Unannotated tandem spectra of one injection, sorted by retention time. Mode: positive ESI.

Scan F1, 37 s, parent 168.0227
mz:
152.0011; 138.0218; 133.9867; 129.9591; 120.9850; 120.9684; 111.0025; 109.0204; 109.0069; 108.0185; 101.9978; 100.9941; 100.0019; 99.0149; 95.9455; 92.9810; 91.9866; 86.9716
norm. int.:
208; 84; 85; 81; 199; 85; 209; 155; 174; 555; 648; 115; 999; 176; 94; 107; 199; 80

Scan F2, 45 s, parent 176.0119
mz:
146.0115; 137.0076; 119.9474; 116.0074; 107.0030; 105.0229; 104.0166; 102.9562; 99.9923; 96.9983; 96.0007; 95.0107; 92.9914; 88.0003; 86.9938; 86.0050; 77.9906; 76.9995
norm. int.:
218; 47; 29; 378; 111; 36; 427; 33; 41; 43; 83; 999; 33; 54; 60; 468; 44; 144

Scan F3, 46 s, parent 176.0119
mz:
147.0060; 137.0768; 125.0146; 117.0050; 116.0079; 109.9914; 109.0148; 107.0027; 104.0177; 96.0143; 95.0102; 92.9901; 89.9999; 88.0044; 86.9999; 86.0042; 77.0019; 71.0082
norm. int.:
36; 31; 59; 46; 364; 34; 39; 68; 240; 34; 999; 36; 31; 32; 54; 435; 58; 30

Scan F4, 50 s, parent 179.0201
mz:
159.9990; 159.0061; 141.0159; 140.0114; 101.0033
norm. int.:
106; 271; 104; 199; 999

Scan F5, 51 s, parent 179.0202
mz:
159.0009; 143.9775; 142.9758; 140.0101; 139.0565; 101.0031; 99.0061; 97.0119
norm. int.:
161; 47; 48; 176; 57; 999; 144; 115

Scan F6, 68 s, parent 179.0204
mz:
159.0079; 142.9771; 134.9597; 108.9850; 101.0028; 97.0098
norm. int.:
289; 137; 76; 44; 999; 73

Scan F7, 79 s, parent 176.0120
mz:
146.0083; 129.0125; 125.0125; 116.0066; 111.0249; 107.0005; 104.0161; 100.9386; 96.0067; 95.0098; 86.9936; 86.0049; 78.0886; 77.9876; 76.9950; 69.9891
norm. int.:
180; 13; 155; 115; 31; 83; 315; 35; 32; 999; 34; 537; 32; 36; 101; 44

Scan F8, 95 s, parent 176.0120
mz:
160.0772; 146.0072; 118.9930; 116.0056; 107.0035; 104.0147; 102.9571; 99.0103; 96.0578; 95.9997; 95.0104; 94.9224; 87.9437; 86.9984; 86.0033; 79.9941; 77.9910; 76.9972
norm. int.:
23; 90; 26; 283; 31; 411; 70; 68; 25; 85; 999; 33; 22; 29; 279; 28; 35; 71

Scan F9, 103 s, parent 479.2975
mz:
275.1838; 274.1818; 273.1695; 272.1644; 258.1442; 256.1373; 242.1186; 228.1011; 206.1154; 205.1094; 204.1023; 203.1052; 193.1069; 192.1021; 190.0887; 177.0897; 165.0900; 150.0690
norm. int.:
59; 250; 146; 999; 28; 93; 45; 47; 37; 93; 24; 47; 31; 83; 28; 26; 45; 34

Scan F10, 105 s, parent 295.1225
mz:
257.0445; 217.9616; 207.0625; 206.0592; 205.0465; 192.0385; 191.0352; 189.0253; 181.0572; 177.0415; 175.0385; 163.0368; 160.0495; 144.0860; 134.0273; 131.0482; 121.0297; 107.0518
norm. int.:
70; 76; 55; 156; 93; 154; 999; 65; 85; 89; 53; 44; 304; 63; 67; 92; 72; 146

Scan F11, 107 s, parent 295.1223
mz:
244.1132; 207.0404; 206.0570; 206.0200; 205.0447; 192.0413; 191.0345; 189.0579; 163.0385; 160.0550; 149.0655; 146.0383; 132.0599; 131.0498; 121.9480; 108.0432; 105.0416; 91.0569
norm. int.:
38; 76; 160; 40; 66; 40; 999; 28; 51; 189; 60; 40; 100; 78; 35; 43; 28; 41

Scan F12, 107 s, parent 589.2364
mz:
297.1261; 296.1236; 295.1197; 219.0681; 207.0627; 206.0581; 205.0523; 192.0415; 191.0349; 189.0555; 177.0540; 160.0521
norm. int.:
16; 119; 999; 83; 31; 124; 42; 19; 103; 10; 15; 35

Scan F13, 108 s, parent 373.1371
mz:
296.1220; 295.1191; 295.0601; 219.0665; 207.0594; 206.0587; 205.0504; 192.0386; 191.0350; 176.0434; 175.0383; 161.0604; 160.0520; 131.0512; 79.0229
norm. int.:
57; 999; 15; 50; 24; 159; 87; 39; 348; 12; 30; 15; 112; 18; 27

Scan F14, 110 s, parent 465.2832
mz:
465.2777; 274.1799; 273.1672; 272.1647; 260.1630; 259.1535; 258.1515; 257.1549; 256.1354; 244.1368; 243.1269; 242.1439; 229.0746; 212.1092; 205.1088; 192.1003; 191.0943; 157.0654
norm. int.:
999; 308; 78; 514; 140; 120; 594; 102; 95; 50; 108; 44; 38; 44; 89; 40; 57; 46

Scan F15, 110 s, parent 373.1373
mz:
296.1205; 295.1193; 295.0670; 220.0672; 219.0651; 207.0640; 206.0579; 205.9228; 205.0501; 192.0397; 191.0345; 177.0573; 176.0486; 175.0403; 174.0342; 160.0549; 134.0764; 79.0221
norm. int.:
107; 999; 15; 13; 69; 54; 177; 11; 103; 38; 300; 19; 25; 38; 14; 107; 15; 24

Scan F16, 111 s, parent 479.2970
mz:
479.2916; 275.1859; 274.1807; 273.1685; 272.1655; 258.1508; 257.1396; 256.1336; 246.1507; 244.1366; 243.1247; 242.1178; 228.1041; 205.1100; 192.1028; 190.0869; 177.0914; 165.0922
norm. int.:
813; 33; 336; 157; 999; 27; 68; 83; 28; 33; 39; 82; 18; 52; 78; 46; 21; 42

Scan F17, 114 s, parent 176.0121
mz:
146.0104; 125.0139; 116.0054; 111.0231; 104.0148; 102.9519; 100.9797; 100.0173; 95.9948; 95.0097; 94.8550; 92.0339; 86.9946; 86.1000; 86.0044; 79.0234; 76.9964
norm. int.:
73; 157; 420; 68; 223; 97; 103; 71; 28; 999; 78; 136; 293; 87; 529; 59; 129

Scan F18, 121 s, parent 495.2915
mz:
495.2944; 477.2741; 349.0540; 301.2015; 273.1678; 272.1662; 270.1504; 258.1518; 244.1326; 243.1271; 242.1155; 218.1225; 206.1192; 205.1056; 192.1067; 190.0900; 165.0919; 137.0232
norm. int.:
509; 82; 145; 59; 120; 999; 63; 67; 121; 270; 59; 53; 140; 70; 108; 67; 138; 66

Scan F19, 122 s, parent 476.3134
mz:
460.2884; 459.2810; 332.0515; 331.0461; 274.1752; 273.1699; 272.1660; 260.0354; 257.1520; 243.1290; 242.1204; 199.0423; 178.0867; 177.1135; 153.0193; 137.0244; 133.0853; 89.0620
norm. int.:
56; 140; 50; 999; 109; 93; 928; 53; 42; 55; 184; 42; 44; 152; 149; 153; 137; 102

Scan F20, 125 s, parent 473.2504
mz:
473.2454; 458.2193; 457.2129; 443.1977; 441.1855; 430.2224; 429.2202; 428.1917; 427.1638; 425.1888; 415.2058; 413.1878; 412.1699; 411.2055; 400.1743; 399.1701; 397.1636; 269.1355
norm. int.:
999; 135; 324; 25; 55; 17; 86; 22; 18; 14; 38; 73; 14; 16; 16; 29; 17; 15

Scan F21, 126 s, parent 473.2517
mz:
473.2455; 459.2051; 458.2186; 457.2150; 441.1905; 430.2213; 429.2145; 428.1775; 415.1989; 414.1858; 413.1876; 399.2071; 399.1692; 396.1586; 383.1877; 269.1425; 268.1309; 79.0219
norm. int.:
999; 19; 112; 261; 59; 35; 65; 15; 17; 22; 45; 18; 31; 15; 17; 15; 21; 43

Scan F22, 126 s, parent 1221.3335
mz:
613.1675; 612.1687; 611.1626; 611.0359; 451.1141; 450.1120; 449.1092; 329.0712; 303.0504; 295.1056; 289.0648; 288.0602; 287.0570; 266.2450; 189.8179
norm. int.:
27; 202; 734; 15; 22; 232; 934; 10; 44; 11; 26; 185; 999; 10; 12

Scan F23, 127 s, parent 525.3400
mz:
507.2510; 480.2971; 479.2928; 462.2661; 426.1096; 274.1814; 272.1671; 258.1444; 257.1504; 244.1345; 229.1170; 228.0999; 192.1057; 191.1055; 191.0892; 190.0856; 165.0934; 137.0575
norm. int.:
145; 76; 999; 77; 56; 237; 553; 57; 78; 183; 56; 102; 96; 91; 84; 141; 123; 168

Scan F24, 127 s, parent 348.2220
mz:
348.2182; 332.1208; 316.1936; 274.1796; 214.0954; 203.1082; 196.1402; 184.1347; 176.0764; 165.0921; 164.0875; 150.0702; 141.0669; 134.0727; 133.0570; 107.0499; 105.0753; 99.0680
norm. int.:
999; 35; 95; 109; 48; 61; 38; 36; 65; 545; 34; 184; 31; 66; 51; 47; 58; 38

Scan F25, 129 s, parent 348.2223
mz:
348.2182; 316.1948; 290.1748; 274.1819; 272.1516; 196.1358; 166.0965; 165.0916; 151.0806; 150.0705; 149.0625; 135.0470; 134.0743; 133.0696; 120.0565; 107.0495; 105.0698; 79.0522
norm. int.:
999; 40; 39; 63; 53; 55; 75; 625; 48; 131; 40; 46; 119; 37; 39; 49; 39; 40

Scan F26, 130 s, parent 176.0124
mz:
156.9875; 146.0059; 137.0001; 125.0136; 117.9996; 117.0077; 116.0070; 106.9992; 105.0165; 104.0116; 99.1290; 96.0008; 95.0099; 94.9259; 86.9915; 86.0053; 77.9903; 76.9990
norm. int.:
52; 275; 48; 53; 61; 59; 501; 64; 62; 153; 43; 408; 999; 51; 196; 600; 129; 318

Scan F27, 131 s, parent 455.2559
mz:
435.1535; 416.1843; 362.6714; 345.1085; 274.0479; 257.1748; 171.0664; 165.0918; 158.9851; 129.0591; 112.1103; 111.1169; 111.0421; 105.0737; 105.0384; 99.0452; 85.0288; 71.0495
norm. int.:
109; 115; 87; 94; 86; 97; 120; 88; 97; 178; 132; 260; 101; 110; 88; 118; 999; 387

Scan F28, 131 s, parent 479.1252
mz:
334.0647; 333.0625; 319.0464; 318.0370; 301.0331; 274.1820; 273.1676; 272.1652; 256.1370; 244.0361; 242.1140; 205.1102; 192.1014; 190.0881; 183.0294; 165.0916; 85.0306; 71.0494
norm. int.:
78; 999; 20; 147; 24; 151; 70; 492; 42; 20; 49; 26; 53; 30; 18; 52; 38; 28

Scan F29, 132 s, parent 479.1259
mz:
334.0652; 333.0624; 319.0384; 318.0378; 301.0349; 274.1810; 273.1703; 272.1662; 257.1432; 256.1351; 246.1549; 245.0456; 244.1272; 242.1184; 205.1128; 192.1028; 85.0290; 71.0504
norm. int.:
147; 999; 29; 159; 33; 75; 24; 270; 30; 27; 18; 12; 16; 22; 12; 23; 55; 23

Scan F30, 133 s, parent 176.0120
mz:
146.0070; 137.0002; 125.0115; 124.9732; 124.8334; 116.0067; 108.9926; 107.0004; 104.0139; 103.9871; 99.0069; 96.0012; 95.0103; 86.9944; 86.0038; 80.9883; 77.9896; 76.9991
norm. int.:
25; 20; 43; 28; 25; 117; 24; 49; 242; 21; 22; 115; 999; 93; 261; 31; 44; 25

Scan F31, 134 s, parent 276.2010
mz:
276.1999; 262.1971; 259.9619; 258.1238; 244.0122; 237.1200; 215.1091; 199.0992; 198.1097; 188.0708; 185.0984; 165.0902; 161.0614; 150.0701; 148.0873; 147.1227; 135.0843; 134.0751
norm. int.:
999; 74; 88; 124; 68; 102; 69; 191; 108; 76; 60; 446; 99; 118; 69; 75; 77; 85

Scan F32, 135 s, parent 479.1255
mz:
334.0669; 333.0624; 332.9794; 319.0436; 318.0381; 301.0359; 274.1788; 273.1702; 272.1646; 242.1173; 169.0139; 85.0285; 71.0506
norm. int.:
130; 999; 11; 35; 247; 61; 12; 11; 70; 12; 22; 55; 20

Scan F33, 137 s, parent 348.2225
mz:
348.2189; 332.1887; 316.2022; 274.1818; 272.1651; 201.0941; 166.0960; 165.0924; 151.0743; 150.0677; 149.0614; 135.0782; 135.0450; 134.0723; 133.0667; 121.0644; 105.0707; 91.0559
norm. int.:
999; 27; 28; 50; 33; 22; 33; 460; 22; 210; 31; 23; 43; 48; 35; 18; 49; 22

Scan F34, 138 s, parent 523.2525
mz:
523.2479; 505.2498; 504.2438; 361.0937; 301.1288; 300.1245; 299.1507; 298.1431; 283.1218; 273.1307; 272.1297; 270.1490; 243.0859; 242.0854; 230.0951; 219.1154; 190.0846; 165.0931
norm. int.:
60; 146; 87; 64; 115; 764; 202; 432; 68; 126; 999; 74; 53; 94; 79; 68; 71; 60

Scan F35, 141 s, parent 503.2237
mz:
503.2200; 485.2113; 473.1697; 447.1571; 314.1399; 313.1331; 312.1250; 286.1419; 285.1329; 284.1284; 270.1110; 268.1372; 268.0970; 230.0827; 206.0811; 192.1050; 190.0873; 188.0729
norm. int.:
999; 120; 74; 121; 105; 112; 498; 137; 54; 138; 61; 55; 50; 50; 112; 57; 48; 182

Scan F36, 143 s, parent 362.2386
mz:
362.2347; 346.2035; 334.2033; 316.1908; 274.1826; 272.1664; 203.1110; 166.0957; 165.0920; 151.0778; 150.0686; 135.0829; 135.0441; 134.0725; 133.0667; 122.0707; 105.0715; 103.0549
norm. int.:
999; 43; 36; 25; 76; 24; 32; 34; 372; 27; 157; 19; 21; 29; 34; 20; 33; 23

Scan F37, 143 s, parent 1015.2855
mz:
524.1473; 523.1469; 494.1407; 493.1362; 363.1009; 362.0973; 361.0944; 346.0699; 345.0616; 333.0923; 332.0862; 331.0822; 328.0575; 317.0580; 316.0567; 315.0436; 303.0459; 301.0357
norm. int.:
52; 197; 28; 164; 40; 153; 999; 109; 21; 20; 142; 835; 74; 25; 102; 17; 17; 32

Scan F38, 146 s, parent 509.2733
mz:
492.2516; 491.2486; 286.1515; 272.1660; 270.1474; 258.1488; 246.1506; 241.1282; 231.1357; 230.0822; 207.1196; 206.1175; 201.0916; 192.1053; 191.1022; 165.0879; 161.0845; 151.0775
norm. int.:
89; 203; 193; 91; 73; 142; 125; 102; 149; 106; 203; 999; 110; 127; 153; 87; 81; 108

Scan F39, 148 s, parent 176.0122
mz:
146.0095; 138.9783; 137.0023; 134.9404; 125.0121; 116.0060; 107.9891; 105.0179; 104.0151; 99.0039; 97.9966; 95.9998; 95.0096; 86.9938; 86.0057; 77.9869; 76.9980; 74.9767
norm. int.:
171; 46; 68; 69; 171; 550; 107; 92; 603; 79; 119; 233; 999; 170; 978; 172; 277; 107

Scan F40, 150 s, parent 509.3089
mz:
509.3031; 493.2656; 481.3098; 302.1782; 288.1978; 275.1852; 274.1816; 272.1613; 259.1310; 247.1516; 246.1491; 220.1345; 220.0985; 206.1178; 194.1197; 192.1030; 191.1005; 165.0911
norm. int.:
999; 26; 24; 25; 21; 26; 147; 36; 47; 44; 171; 31; 26; 35; 19; 65; 29; 138

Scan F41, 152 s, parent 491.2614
mz:
491.2549; 303.1815; 302.1761; 286.1466; 272.1650; 259.1688; 220.0976; 205.0760; 204.1040; 203.1044; 202.0976; 192.1041; 191.0995; 190.0872; 189.0880; 178.0869; 176.0843; 165.0915
norm. int.:
999; 64; 514; 165; 32; 46; 71; 31; 31; 26; 27; 91; 25; 55; 50; 25; 25; 48

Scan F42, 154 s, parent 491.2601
mz:
491.2561; 475.2150; 303.1788; 302.1761; 298.1414; 287.1474; 286.1455; 259.1688; 258.1145; 244.1399; 220.0979; 217.1193; 203.1084; 192.1018; 190.0885; 189.0904; 165.0909; 111.0800
norm. int.:
999; 30; 72; 561; 33; 33; 158; 75; 29; 27; 60; 31; 89; 146; 62; 38; 60; 31

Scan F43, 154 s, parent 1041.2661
mz:
521.1339; 377.0783; 376.0750; 375.0722; 334.0635; 333.0610; 318.0390; 293.1237; 275.1141; 257.1017; 239.0928; 163.0617; 153.0547; 147.0651; 129.0553; 111.0442; 85.0291; 71.0494
norm. int.:
25; 18; 163; 999; 42; 268; 12; 12; 25; 13; 21; 15; 15; 30; 68; 16; 87; 28

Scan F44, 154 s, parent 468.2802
mz:
468.2781; 422.2354; 275.1881; 274.1822; 247.1539; 246.1485; 230.0815; 228.1008; 218.1137; 205.1108; 192.1015; 191.0912; 177.0821; 176.0753; 173.0022; 165.0915; 150.0680; 136.1202
norm. int.:
999; 55; 63; 166; 66; 326; 36; 32; 42; 42; 57; 52; 37; 45; 37; 51; 55; 43

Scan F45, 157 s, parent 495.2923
mz:
495.2861; 332.2038; 331.2018; 303.1778; 302.1751; 300.1618; 288.1955; 288.1586; 274.1794; 270.1498; 258.1136; 246.1471; 205.1108; 203.1092; 192.1024; 189.0897; 178.0869; 165.0913
norm. int.:
999; 25; 206; 42; 198; 25; 22; 48; 41; 25; 24; 22; 20; 35; 66; 25; 21; 112

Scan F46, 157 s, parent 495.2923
mz:
495.2873; 332.2058; 331.2020; 303.1781; 302.1751; 300.1578; 288.1627; 287.1498; 274.1773; 270.1501; 258.1181; 244.1013; 203.1059; 192.1024; 190.0852; 189.0920; 165.0918; 150.0671
norm. int.:
999; 53; 312; 51; 239; 51; 87; 24; 34; 35; 39; 30; 43; 87; 25; 53; 166; 26

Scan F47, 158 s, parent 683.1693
mz:
683.1672; 523.3135; 522.1123; 521.1074; 482.3067; 481.3048; 464.2753; 359.0712; 345.0600; 330.0334; 329.0630; 280.0662; 275.1828; 274.1801; 247.1524; 246.1491; 205.1093; 194.1182
norm. int.:
93; 125; 270; 999; 60; 212; 31; 38; 99; 37; 51; 29; 28; 85; 32; 201; 30; 55

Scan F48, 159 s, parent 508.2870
mz:
302.1758; 288.1951; 274.1802; 272.1661; 258.1522; 246.1499; 244.1309; 206.1167; 205.1104; 204.0642; 192.1015; 191.0940; 190.0870; 178.0879; 177.0930; 176.0708; 165.0922; 150.0676
norm. int.:
269; 153; 366; 413; 146; 409; 145; 162; 198; 145; 802; 194; 293; 150; 169; 253; 999; 177

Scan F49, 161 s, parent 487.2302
mz:
472.1983; 471.1903; 459.2288; 444.2010; 443.1986; 433.1685; 432.1642; 431.1604; 429.1784; 418.1445; 417.1403; 415.1646; 402.1204; 270.1491; 269.1378; 268.1334; 255.1276; 254.1167
norm. int.:
462; 999; 312; 219; 293; 176; 309; 450; 191; 161; 438; 195; 157; 289; 256; 698; 249; 262

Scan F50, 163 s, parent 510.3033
mz:
510.2982; 480.2976; 288.1967; 286.1831; 275.1881; 274.1818; 273.1714; 272.1651; 246.1495; 244.1336; 232.1319; 218.1163; 206.1184; 205.1096; 193.1055; 192.1021; 191.0941; 190.0858
norm. int.:
402; 121; 383; 159; 152; 283; 138; 378; 412; 160; 101; 91; 361; 354; 92; 999; 93; 145

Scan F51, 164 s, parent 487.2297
mz:
487.2250; 473.2043; 472.1985; 471.1933; 459.2283; 443.2018; 432.1718; 431.1609; 429.1858; 418.1529; 417.1455; 416.1413; 401.1150; 270.1503; 269.1387; 268.1351; 255.1232; 254.1200
norm. int.:
999; 22; 57; 134; 42; 40; 52; 36; 22; 30; 77; 32; 22; 26; 24; 73; 27; 23

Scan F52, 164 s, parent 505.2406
mz:
505.2374; 300.1554; 299.1488; 298.1456; 286.1476; 283.1211; 282.1133; 272.1652; 270.1474; 268.0972; 255.1244; 254.1178; 237.1149; 220.0980; 192.1059; 191.0891; 161.0853; 160.0764
norm. int.:
23; 13; 170; 999; 14; 51; 43; 35; 32; 12; 32; 92; 20; 115; 30; 12; 50; 16

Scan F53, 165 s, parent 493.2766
mz:
493.2701; 331.0798; 302.1740; 288.1591; 286.1431; 274.1812; 273.1673; 272.1658; 272.1263; 258.1470; 257.1370; 244.1357; 244.0977; 242.1201; 206.1218; 192.1039; 190.0841; 165.0920
norm. int.:
791; 127; 260; 204; 443; 170; 256; 999; 196; 94; 130; 113; 97; 190; 94; 480; 144; 98

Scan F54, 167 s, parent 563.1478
mz:
376.0762; 375.0744; 335.0797; 334.0658; 333.0628; 319.0389; 318.0373; 298.1476; 243.1041; 189.0756; 171.0659; 129.0556; 113.0607; 111.0450; 87.0405; 85.0307; 83.0486; 71.0513
norm. int.:
88; 999; 22; 78; 671; 27; 76; 23; 27; 165; 170; 166; 18; 90; 23; 30; 49; 22

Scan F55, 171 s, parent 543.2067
mz:
455.1909; 431.2678; 401.2039; 389.0219; 387.0136; 354.1726; 327.0192; 325.9904; 310.9952; 304.1935; 284.0955; 283.0953; 283.0248; 282.0764; 242.1076; 225.0445; 201.1304; 190.0932
norm. int.:
89; 88; 106; 142; 91; 73; 120; 96; 91; 73; 155; 999; 90; 129; 118; 88; 115; 86

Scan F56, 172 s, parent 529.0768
mz:
451.0596; 409.0635; 392.0536; 391.0527; 373.0439; 355.0321; 349.0612; 332.0538; 331.0482; 313.0385; 303.0548; 301.0377; 295.0269; 287.0582; 277.0186; 270.0534; 269.0457; 251.0378
norm. int.:
101; 390; 120; 862; 296; 59; 143; 175; 999; 574; 81; 68; 215; 427; 200; 62; 166; 139

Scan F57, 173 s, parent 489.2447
mz:
474.2132; 473.2045; 472.1899; 460.2303; 460.1948; 458.2071; 444.1986; 443.1973; 430.1934; 427.1714; 415.1654; 411.1588; 311.1808; 298.1419; 232.1130; 189.0556; 165.0970; 133.0658
norm. int.:
565; 484; 517; 273; 285; 256; 570; 999; 453; 444; 321; 276; 283; 252; 259; 277; 286; 338

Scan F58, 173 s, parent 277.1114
mz:
259.1053; 243.1046; 217.0506; 205.0510; 201.0388; 189.0559; 187.0401; 185.0611; 177.0556; 171.0465; 160.0515; 159.0454; 150.0594; 149.0625; 145.0629; 131.0471; 103.0538; 85.0333
norm. int.:
94; 359; 245; 999; 114; 837; 127; 105; 125; 144; 117; 296; 110; 93; 206; 648; 322; 134

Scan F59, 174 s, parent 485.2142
mz:
485.2084; 470.1821; 469.1775; 457.2128; 453.1483; 442.1867; 441.1816; 439.1649; 426.1585; 425.1499; 413.1853; 397.1577; 270.1512; 269.1401; 268.1339; 254.1165; 253.1077; 252.1026
norm. int.:
999; 89; 190; 45; 22; 59; 161; 22; 24; 41; 25; 27; 29; 33; 81; 38; 22; 37

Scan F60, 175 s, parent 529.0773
mz:
485.0907; 471.2101; 409.0757; 392.0506; 391.0540; 373.0421; 371.7194; 365.0793; 349.0617; 331.0501; 313.0395; 301.0381; 296.0281; 295.0303; 287.0585; 277.0194; 269.0525; 251.0387
norm. int.:
71; 70; 255; 233; 799; 170; 68; 79; 205; 999; 644; 184; 69; 142; 479; 80; 301; 164

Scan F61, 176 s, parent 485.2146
mz:
485.2079; 470.1858; 469.1764; 457.2126; 454.1596; 442.1870; 441.1844; 427.1674; 426.1618; 425.1538; 412.1763; 270.1485; 269.1441; 268.1331; 254.1231; 253.1132; 252.1028; 224.1080
norm. int.:
999; 86; 199; 58; 23; 55; 120; 33; 26; 63; 31; 32; 45; 125; 34; 28; 32; 24

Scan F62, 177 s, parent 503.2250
mz:
503.2184; 488.1929; 487.1811; 472.1927; 471.1925; 457.1816; 456.1647; 455.1626; 442.1451; 440.1329; 439.1743; 439.1250; 427.1615; 426.1530; 413.1539; 411.1337; 274.1760; 206.0794
norm. int.:
999; 27; 60; 86; 356; 25; 149; 380; 27; 69; 19; 45; 78; 32; 27; 72; 20; 37

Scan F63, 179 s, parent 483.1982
mz:
469.1665; 468.1665; 467.1634; 456.1985; 455.1918; 452.1337; 451.1302; 440.1738; 439.1662; 424.1412; 423.1320; 411.1663; 395.1430; 268.1328; 267.1225; 266.1187; 252.1051; 222.0901
norm. int.:
118; 294; 999; 118; 210; 162; 115; 355; 541; 152; 372; 133; 182; 307; 157; 394; 260; 160

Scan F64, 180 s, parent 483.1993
mz:
483.1924; 468.1609; 467.1658; 455.1896; 453.1434; 452.1324; 439.1657; 425.1675; 424.1406; 423.1328; 411.1689; 407.1476; 331.0486; 313.0356; 268.1325; 266.1142; 252.1033; 222.0957
norm. int.:
999; 59; 239; 47; 40; 47; 176; 34; 59; 62; 61; 39; 35; 48; 86; 114; 47; 59

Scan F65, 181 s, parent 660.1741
mz:
570.1051; 569.1119; 551.0964; 507.1079; 404.0920; 349.0592; 333.0547; 332.0536; 331.0475; 314.0454; 313.0415; 295.0276; 287.0594; 277.0198; 257.0808; 240.0706; 239.0697; 221.0627
norm. int.:
64; 202; 59; 62; 279; 72; 73; 99; 450; 105; 413; 212; 93; 92; 611; 159; 999; 82

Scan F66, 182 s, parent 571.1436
mz:
569.1118; 551.0984; 533.1021; 404.0925; 349.0585; 332.0504; 331.0469; 314.0401; 313.0377; 303.0522; 295.0300; 287.0652; 257.0810; 240.0722; 239.0708; 211.0780; 193.0698; 192.1000
norm. int.:
152; 60; 53; 63; 166; 49; 612; 93; 403; 80; 76; 102; 338; 120; 999; 120; 50; 50

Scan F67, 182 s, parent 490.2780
mz:
490.2708; 476.2372; 475.2415; 474.2395; 473.2432; 459.2094; 458.1996; 446.2408; 445.2365; 444.2310; 433.2223; 432.2018; 431.2251; 430.2183; 414.2182; 401.2105; 329.0167; 286.1786
norm. int.:
999; 18; 94; 321; 13; 17; 33; 40; 23; 18; 11; 16; 21; 26; 15; 14; 21; 15

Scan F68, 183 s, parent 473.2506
mz:
473.2435; 459.2217; 458.2174; 457.2119; 456.2020; 444.2045; 443.1953; 442.1870; 441.1805; 430.2210; 429.2181; 428.2061; 427.1660; 415.2013; 414.1917; 413.1839; 412.1776; 399.1746
norm. int.:
999; 29; 157; 375; 30; 18; 59; 40; 43; 22; 82; 36; 30; 42; 18; 31; 11; 15

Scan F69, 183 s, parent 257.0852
mz:
240.0720; 239.0709; 221.0591; 211.0753; 210.0688; 194.0720; 193.0671; 183.0811; 181.0626; 168.0588; 166.0740; 165.0691; 155.0854; 154.0795; 153.0708; 141.0699; 129.0698; 121.0271
norm. int.:
72; 999; 106; 306; 58; 68; 140; 237; 42; 49; 156; 870; 146; 38; 189; 47; 40; 78

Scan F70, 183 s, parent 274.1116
mz:
257.0766; 240.0769; 239.0705; 221.0606; 211.0719; 197.0560; 194.0694; 193.0659; 183.0802; 182.0819; 177.0697; 168.0596; 166.0744; 165.0704; 164.0630; 155.0846; 153.0706; 141.0731
norm. int.:
78; 119; 999; 106; 156; 80; 59; 225; 168; 69; 37; 47; 81; 661; 66; 89; 47; 51

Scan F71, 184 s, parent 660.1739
mz:
569.1051; 551.1082; 403.6713; 343.9874; 332.0557; 331.0488; 313.0397; 295.0270; 294.0684; 288.0660; 257.0802; 239.0715; 211.0769; 193.0633; 191.0627; 183.0762; 151.0420; 145.0257
norm. int.:
136; 148; 107; 84; 91; 713; 180; 131; 86; 86; 280; 999; 329; 121; 170; 115; 80; 90

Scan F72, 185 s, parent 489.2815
mz:
489.2762; 475.2556; 474.2458; 473.2450; 459.2239; 458.2157; 457.2150; 446.2574; 445.2514; 443.2360; 431.2336; 430.2155; 429.2308; 415.2427; 398.2374; 270.1530; 191.1056; 160.0894
norm. int.:
999; 21; 100; 290; 10; 38; 28; 16; 52; 9; 21; 15; 17; 16; 13; 11; 27; 16

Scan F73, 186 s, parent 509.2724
mz:
491.2484; 480.2402; 304.1662; 303.1778; 302.1748; 302.1453; 283.1589; 282.1492; 274.1784; 274.1035; 273.1310; 269.3002; 260.1390; 259.1696; 230.1240; 206.1225; 192.1015; 165.0932
norm. int.:
344; 230; 482; 898; 804; 999; 220; 215; 215; 233; 336; 251; 232; 275; 337; 446; 383; 584

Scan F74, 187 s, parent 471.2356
mz:
457.2030; 456.2057; 455.1965; 454.1895; 442.2029; 441.1812; 440.1770; 439.1662; 438.1477; 428.2073; 427.2045; 427.1634; 426.1944; 413.1901; 411.1761; 410.1892; 398.2206; 383.1843
norm. int.:
168; 416; 999; 77; 48; 67; 55; 160; 73; 41; 175; 70; 137; 118; 99; 48; 41; 98

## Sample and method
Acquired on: Maxis II HD Bruker q-TOF
Preparation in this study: Pooled pure compounds per plate column, analysed by LC-ESI-MS/MS on a Maxis II HD Bruker q-TOF in positive mode with one LC method.
Material: (3R)-8-hydroxy-3-(4-hydroxyphenyl)-3,4-dihydroisochromen-1-one
Run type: standard
Study: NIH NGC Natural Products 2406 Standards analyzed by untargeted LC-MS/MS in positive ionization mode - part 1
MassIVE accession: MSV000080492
